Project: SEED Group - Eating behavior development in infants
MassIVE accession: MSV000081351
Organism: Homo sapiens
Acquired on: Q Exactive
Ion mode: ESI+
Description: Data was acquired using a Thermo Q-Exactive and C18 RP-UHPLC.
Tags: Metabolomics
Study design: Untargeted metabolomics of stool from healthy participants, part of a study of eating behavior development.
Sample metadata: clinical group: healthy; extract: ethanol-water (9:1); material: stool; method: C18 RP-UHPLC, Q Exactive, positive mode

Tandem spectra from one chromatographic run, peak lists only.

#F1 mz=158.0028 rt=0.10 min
pic 78.9972 / 0.09, pic 97.0076 / 0.40, pic 106.9919 / 0.48, pic 125.0025 / 1.00, pic 128.9507 / 0.04

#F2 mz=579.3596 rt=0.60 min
pic 86.0965 / 0.25, pic 164.1070 / 0.13, pic 196.0967 / 0.13, pic 196.1331 / 0.12, pic 212.1282 / 0.06, pic 230.1386 / 0.12, pic 231.1703 / 0.18, pic 263.1749 / 0.07, pic 309.1801 / 1.00, pic 310.1834 / 0.08, pic 339.1916 / 0.15, pic 357.2021 / 0.51, pic 375.2126 / 0.23, pic 393.2233 / 0.16

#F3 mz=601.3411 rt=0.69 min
pic 70.0654 / 0.05, pic 86.0965 / 0.04, pic 209.1260 / 1.00, pic 213.1232 / 0.16, pic 253.1520 / 0.04, pic 295.1623 / 0.04, pic 415.2050 / 0.36

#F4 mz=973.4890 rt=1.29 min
pic 138.0521 / 0.11, pic 228.0838 / 0.07, pic 267.1306 / 0.07, pic 295.1619 / 0.07, pic 322.1739 / 0.13, pic 350.2050 / 0.09, pic 364.1836 / 0.15, pic 387.1726 / 0.08, pic 392.2149 / 0.13, pic 448.2039 / 0.06, pic 476.2348 / 0.05, pic 484.2263 / 1.00, pic 485.2324 / 0.09, pic 512.2576 / 0.77

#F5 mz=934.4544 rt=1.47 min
pic 299.0905 / 0.07, pic 319.1551 / 0.04, pic 323.1953 / 0.11, pic 366.1692 / 0.16, pic 384.1806 / 1.00, pic 385.1822 / 0.09, pic 402.1904 / 0.12, pic 408.1820 / 0.07, pic 426.1925 / 0.04, pic 438.1920 / 0.07, pic 450.1915 / 0.07, pic 492.1993 / 0.04, pic 528.2221 / 0.57, pic 529.2250 / 0.04

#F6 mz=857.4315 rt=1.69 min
pic 176.0656 / 0.11, pic 221.1291 / 0.05, pic 245.1853 / 0.05, pic 289.1494 / 1.00, pic 301.1492 / 0.07, pic 323.1970 / 0.19, pic 324.1996 / 0.08, pic 331.1589 / 0.06, pic 343.1602 / 0.21, pic 361.1715 / 0.21, pic 371.2172 / 0.07, pic 429.2216 / 0.12, pic 451.2030 / 0.87, pic 452.2043 / 0.06

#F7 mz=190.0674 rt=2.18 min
pic 70.0654 / 0.05, pic 72.0810 / 0.04, pic 84.0808 / 0.04, pic 86.0965 / 0.14, pic 117.0383 / 0.05, pic 126.0438 / 0.17, pic 138.0325 / 0.10, pic 139.0515 / 0.49, pic 146.0409 / 0.04, pic 147.0376 / 0.05, pic 152.0594 / 0.09, pic 161.0647 / 1.00, pic 168.0543 / 0.12, pic 190.0673 / 0.50

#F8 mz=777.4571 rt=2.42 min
pic 86.0965 / 0.19, pic 164.1070 / 0.12, pic 196.1331 / 0.07, pic 210.1124 / 0.16, pic 212.1280 / 0.05, pic 230.1386 / 0.08, pic 245.1858 / 0.12, pic 323.1963 / 1.00, pic 324.1993 / 0.07, pic 353.2072 / 0.17, pic 371.2178 / 0.40, pic 389.2283 / 0.22, pic 407.2388 / 0.29

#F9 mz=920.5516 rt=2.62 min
pic 86.0965 / 0.21, pic 164.1070 / 0.31, pic 194.1174 / 0.16, pic 212.1281 / 0.26, pic 230.1387 / 0.47, pic 277.1906 / 0.87, pic 305.1852 / 0.38, pic 307.2008 / 0.28, pic 325.2118 / 0.19, pic 422.2649 / 1.00, pic 434.2648 / 0.13, pic 452.2755 / 0.38, pic 488.2966 / 0.19, pic 506.3072 / 0.28

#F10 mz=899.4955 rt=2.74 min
pic 120.0807 / 0.29, pic 198.0912 / 0.12, pic 210.1122 / 0.18, pic 264.1227 / 0.06, pic 279.1697 / 0.16, pic 311.1747 / 0.05, pic 357.1810 / 1.00, pic 358.1840 / 0.07, pic 387.1915 / 0.16, pic 405.2019 / 0.38, pic 423.2125 / 0.24, pic 441.2230 / 0.23

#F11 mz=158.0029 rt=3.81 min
pic 78.9971 / 0.07, pic 86.0965 / 0.04, pic 97.0076 / 0.38, pic 106.9919 / 0.42, pic 125.0025 / 1.00

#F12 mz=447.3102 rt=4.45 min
pic 81.0700 / 0.75, pic 86.0965 / 0.69, pic 93.0698 / 0.57, pic 95.0855 / 0.89, pic 107.0855 / 0.69, pic 109.1012 / 0.60, pic 119.0855 / 0.59, pic 121.1011 / 0.90, pic 133.1011 / 0.57, pic 145.1009 / 0.60, pic 159.1169 / 0.56, pic 251.1791 / 0.70, pic 411.2904 / 1.00, pic 429.3028 / 0.53
